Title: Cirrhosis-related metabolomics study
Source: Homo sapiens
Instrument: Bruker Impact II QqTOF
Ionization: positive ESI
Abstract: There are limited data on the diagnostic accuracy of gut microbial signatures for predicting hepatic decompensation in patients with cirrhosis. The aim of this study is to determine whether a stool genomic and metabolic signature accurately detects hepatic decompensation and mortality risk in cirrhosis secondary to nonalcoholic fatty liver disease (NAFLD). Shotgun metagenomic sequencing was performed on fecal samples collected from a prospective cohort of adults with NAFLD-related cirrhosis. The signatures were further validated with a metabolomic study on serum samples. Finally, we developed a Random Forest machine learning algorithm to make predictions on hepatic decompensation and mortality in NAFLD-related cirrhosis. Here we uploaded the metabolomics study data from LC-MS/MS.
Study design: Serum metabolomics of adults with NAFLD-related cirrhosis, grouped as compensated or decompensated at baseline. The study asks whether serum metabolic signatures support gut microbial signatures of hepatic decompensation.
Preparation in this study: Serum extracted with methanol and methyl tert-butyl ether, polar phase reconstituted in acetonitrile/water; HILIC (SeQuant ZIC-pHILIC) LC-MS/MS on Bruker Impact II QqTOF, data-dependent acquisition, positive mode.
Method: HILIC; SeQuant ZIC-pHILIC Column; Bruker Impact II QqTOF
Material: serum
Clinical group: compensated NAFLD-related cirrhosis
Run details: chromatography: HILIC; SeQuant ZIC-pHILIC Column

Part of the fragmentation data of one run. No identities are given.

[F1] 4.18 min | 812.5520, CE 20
(89.0597,100%), (101.0603,23%), (101.0957,20%), (103.0757,53%), (133.0866,69%), (145.1236,18%), (147.1023,37%), (161.1176,20%), (177.1136,22%), (191.1275,44%), (205.1447,18%), (810.5964,20%)

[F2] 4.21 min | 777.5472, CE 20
(87.0803,28%), (89.0596,100%), (101.0595,20%), (103.0754,43%), (133.0866,68%), (147.1025,40%), (161.1177,17%), (177.1134,17%), (184.0739,19%), (191.1283,38%), (205.1443,19%)

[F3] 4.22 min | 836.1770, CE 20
(87.0439,34%), (87.0809,41%), (89.0598,98%), (101.0597,30%), (103.0752,59%), (115.1125,35%), (133.0870,100%), (147.1015,70%), (159.1391,26%), (161.1182,30%), (177.1126,44%), (191.1272,34%), (205.1445,27%)

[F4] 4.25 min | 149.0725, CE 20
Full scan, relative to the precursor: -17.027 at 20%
(106.0638,75%), (134.0595,100%)

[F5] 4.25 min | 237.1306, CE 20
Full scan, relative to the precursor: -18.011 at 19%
(91.0533,100%)

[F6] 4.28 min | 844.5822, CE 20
(89.0597,100%), (101.0964,21%), (103.0754,45%), (133.0877,54%), (147.1029,42%), (159.1382,21%), (177.1134,22%), (205.1448,21%)

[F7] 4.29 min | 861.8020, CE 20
(87.0806,44%), (89.0595,100%), (101.0587,41%), (103.0754,81%), (117.0909,38%), (133.0870,67%), (147.1021,39%), (177.1138,35%), (520.5167,39%)

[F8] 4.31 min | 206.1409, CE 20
(76.0754,100%)

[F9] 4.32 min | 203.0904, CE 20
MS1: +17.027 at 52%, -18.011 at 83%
(76.0755,100%)

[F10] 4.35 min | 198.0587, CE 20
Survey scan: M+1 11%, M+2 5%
(180.0476,100%)

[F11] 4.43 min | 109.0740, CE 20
(82.0653,100%), (109.0755,100%)

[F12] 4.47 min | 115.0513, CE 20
(70.0656,100%), (72.0815,84%)

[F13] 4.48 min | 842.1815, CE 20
(89.0595,36%), (103.0750,14%), (133.0869,23%), (147.1018,19%), (177.1132,14%), (191.1281,16%), (496.3415,100%), (497.3438,35%)

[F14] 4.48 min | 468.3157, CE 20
(184.0733,91%), (468.3103,100%)

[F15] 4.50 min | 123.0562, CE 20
(80.0498,50%), (123.0556,100%)

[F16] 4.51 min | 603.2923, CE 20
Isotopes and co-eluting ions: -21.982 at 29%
(153.0664,32%), (341.3038,100%), (342.3068,49%), (583.3221,34%)

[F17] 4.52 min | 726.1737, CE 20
(89.0593,100%), (101.0963,28%), (103.0749,51%), (133.0867,96%), (147.1016,48%), (177.1112,28%), (184.0739,27%), (191.1272,25%), (496.3408,86%)

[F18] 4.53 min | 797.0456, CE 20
(87.0799,29%), (89.0595,100%), (103.0760,69%), (133.0864,94%), (145.1227,31%), (147.1017,49%), (496.3390,66%)

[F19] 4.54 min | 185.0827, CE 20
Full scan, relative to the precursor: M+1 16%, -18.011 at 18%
(121.0657,100%)

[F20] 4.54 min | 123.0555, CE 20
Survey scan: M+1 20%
(80.0491,69%), (123.0562,100%)

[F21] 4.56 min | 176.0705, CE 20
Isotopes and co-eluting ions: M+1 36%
(130.0657,100%)

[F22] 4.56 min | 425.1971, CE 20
(190.0852,16%), (351.1696,100%), (352.1711,16%)

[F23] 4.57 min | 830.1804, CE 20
(89.0589,64%), (103.0748,41%), (133.0858,62%), (147.1028,56%), (496.3400,100%)

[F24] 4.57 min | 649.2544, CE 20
(89.0593,87%), (299.1366,100%), (649.2502,92%)

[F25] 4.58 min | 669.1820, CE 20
(89.0602,100%), (103.0744,67%), (133.0865,64%)

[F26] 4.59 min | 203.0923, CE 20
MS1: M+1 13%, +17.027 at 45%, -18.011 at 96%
(121.0668,100%)

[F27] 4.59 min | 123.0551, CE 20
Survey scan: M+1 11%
(80.0497,74%), (123.0561,100%)

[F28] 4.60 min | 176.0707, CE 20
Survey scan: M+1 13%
(130.0658,100%)

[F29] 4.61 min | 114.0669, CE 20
(70.0652,84%), (114.0675,100%)

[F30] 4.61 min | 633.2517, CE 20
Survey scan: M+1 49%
(299.1383,16%), (633.2563,100%)

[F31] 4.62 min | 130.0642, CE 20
(86.0962,93%), (130.0650,100%)

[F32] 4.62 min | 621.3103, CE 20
(361.2755,100%), (362.2775,34%), (363.2884,34%), (603.2988,24%)

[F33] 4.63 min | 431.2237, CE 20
(119.0859,100%), (135.0807,49%), (414.3000,57%), (415.2133,57%)

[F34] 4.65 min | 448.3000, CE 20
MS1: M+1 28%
(355.2636,39%), (412.2848,100%), (414.3028,70%)

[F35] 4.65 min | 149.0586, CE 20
(86.0604,100%)

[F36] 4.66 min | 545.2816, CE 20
(86.0968,5%), (104.1070,70%), (105.1120,6%), (184.0738,100%), (185.0769,5%), (412.2841,10%), (413.2903,4%), (414.3001,6%), (430.2950,8%), (510.2542,8%), (526.3309,6%), (528.2650,6%), (543.3302,6%)

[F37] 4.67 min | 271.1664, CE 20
(130.0502,100%)

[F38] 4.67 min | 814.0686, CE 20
(89.0601,100%), (103.0755,43%), (133.0868,80%), (496.3383,47%)

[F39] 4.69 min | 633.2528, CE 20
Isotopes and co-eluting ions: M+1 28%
(299.1369,19%), (633.2562,100%)

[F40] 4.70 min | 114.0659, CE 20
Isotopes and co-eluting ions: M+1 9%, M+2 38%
(114.0650,100%)

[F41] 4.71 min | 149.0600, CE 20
(86.0598,100%)

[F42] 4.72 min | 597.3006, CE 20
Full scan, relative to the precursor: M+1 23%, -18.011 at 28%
(337.2734,100%), (339.2903,58%), (341.3062,35%), (581.3104,25%)

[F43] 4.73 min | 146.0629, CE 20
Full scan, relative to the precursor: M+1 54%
(146.0607,100%)

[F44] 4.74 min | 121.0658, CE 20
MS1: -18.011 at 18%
(80.0492,100%)

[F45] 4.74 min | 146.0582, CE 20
(146.0604,100%)

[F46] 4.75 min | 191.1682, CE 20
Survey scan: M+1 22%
(95.0854,33%), (130.0652,100%), (176.0697,23%)

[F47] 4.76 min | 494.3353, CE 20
(86.0964,4%), (104.1070,77%), (105.1100,3%), (184.0738,100%), (185.0768,5%), (258.1090,2%), (478.3298,8%), (479.3343,2%)

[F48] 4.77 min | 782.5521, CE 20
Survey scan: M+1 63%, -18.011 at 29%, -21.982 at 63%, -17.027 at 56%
(89.0596,91%), (101.0600,29%), (103.0760,37%), (133.0860,65%), (147.1025,25%), (177.1123,28%), (184.0742,100%), (191.1283,32%)

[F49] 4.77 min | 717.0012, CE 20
(87.0806,46%), (89.0594,100%), (103.0758,65%), (133.0859,75%), (147.1011,37%)

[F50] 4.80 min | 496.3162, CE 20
(86.0962,4%), (104.1069,75%), (105.1102,5%), (184.0737,100%), (185.0771,7%), (258.1082,2%), (313.2728,2%), (478.3289,8%), (479.3342,2%), (494.3249,7%)

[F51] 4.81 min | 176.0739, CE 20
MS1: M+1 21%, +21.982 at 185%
(130.0654,100%)

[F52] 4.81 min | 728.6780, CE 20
(89.0599,100%), (101.0598,28%), (103.0755,43%), (133.0867,70%), (145.1232,23%), (147.1012,43%), (184.0732,21%), (726.1640,27%)

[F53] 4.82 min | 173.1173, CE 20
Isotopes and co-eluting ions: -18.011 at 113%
(130.0657,100%)

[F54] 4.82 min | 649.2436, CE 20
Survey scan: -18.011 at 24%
(89.0592,71%), (299.1383,56%), (325.1166,63%), (649.2485,100%)

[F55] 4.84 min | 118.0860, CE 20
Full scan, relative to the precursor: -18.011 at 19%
(72.0813,100%)

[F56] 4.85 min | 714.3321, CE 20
(87.0800,29%), (89.0596,100%), (103.0756,57%), (133.0872,52%), (147.1021,40%)

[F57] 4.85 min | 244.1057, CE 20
(181.0987,100%)

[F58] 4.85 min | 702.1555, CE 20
(89.0595,83%), (103.0757,25%), (133.0866,45%), (177.1122,24%), (184.0738,100%), (448.3043,29%)

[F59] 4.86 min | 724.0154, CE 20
(89.0594,100%), (103.0756,54%), (133.0869,71%), (147.1021,27%), (191.1283,30%)

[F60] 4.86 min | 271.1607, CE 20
(84.0445,30%), (130.0504,100%)

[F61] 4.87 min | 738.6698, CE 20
(87.0800,32%), (89.0604,98%), (103.0754,43%), (133.0863,100%), (145.1227,31%), (147.1029,47%), (177.1129,40%)

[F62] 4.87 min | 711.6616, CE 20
(89.0598,100%), (103.0756,60%), (131.1063,28%), (133.0874,74%), (147.1014,30%)

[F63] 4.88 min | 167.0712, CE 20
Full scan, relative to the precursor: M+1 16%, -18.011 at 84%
(121.0648,100%)

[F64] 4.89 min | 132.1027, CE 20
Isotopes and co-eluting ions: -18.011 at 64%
(86.0967,100%)

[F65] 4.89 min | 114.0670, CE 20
(70.0644,100%)

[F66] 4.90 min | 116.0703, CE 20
(72.0803,100%)

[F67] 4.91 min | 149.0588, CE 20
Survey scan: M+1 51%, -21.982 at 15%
(86.0600,100%), (121.0645,21%)

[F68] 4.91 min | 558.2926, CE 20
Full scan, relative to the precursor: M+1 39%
(329.2096,18%), (347.2203,100%), (348.2253,15%)

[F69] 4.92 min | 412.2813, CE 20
(119.0852,26%), (178.0861,17%), (204.1013,57%), (365.1842,100%), (366.1893,28%)

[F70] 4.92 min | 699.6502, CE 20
(89.0600,81%), (103.0746,35%), (133.0861,55%), (184.0736,100%), (191.1273,28%), (448.3102,97%)

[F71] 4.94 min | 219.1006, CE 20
(79.0543,22%), (83.0488,5%), (85.0283,55%), (93.0703,33%), (103.0389,7%), (107.0493,43%), (111.0809,6%), (121.0653,100%), (122.0687,9%), (125.0613,5%), (139.0760,30%), (149.0600,70%), (150.0637,6%), (167.0710,39%), (185.0811,72%), (186.0853,7%), (203.0921,23%)

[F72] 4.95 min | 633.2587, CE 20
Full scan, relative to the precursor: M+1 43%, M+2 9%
(299.1375,12%), (633.2562,100%)

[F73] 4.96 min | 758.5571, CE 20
(89.0597,74%), (103.0758,50%), (133.0872,41%), (147.1031,33%), (177.1123,21%), (184.0747,100%), (191.1271,23%)

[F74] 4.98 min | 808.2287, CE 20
(89.0601,75%), (103.0754,49%), (133.0858,77%), (147.1022,36%), (184.0737,51%), (254.1376,38%), (441.0900,32%), (458.1115,44%), (475.1401,100%), (806.5620,33%)
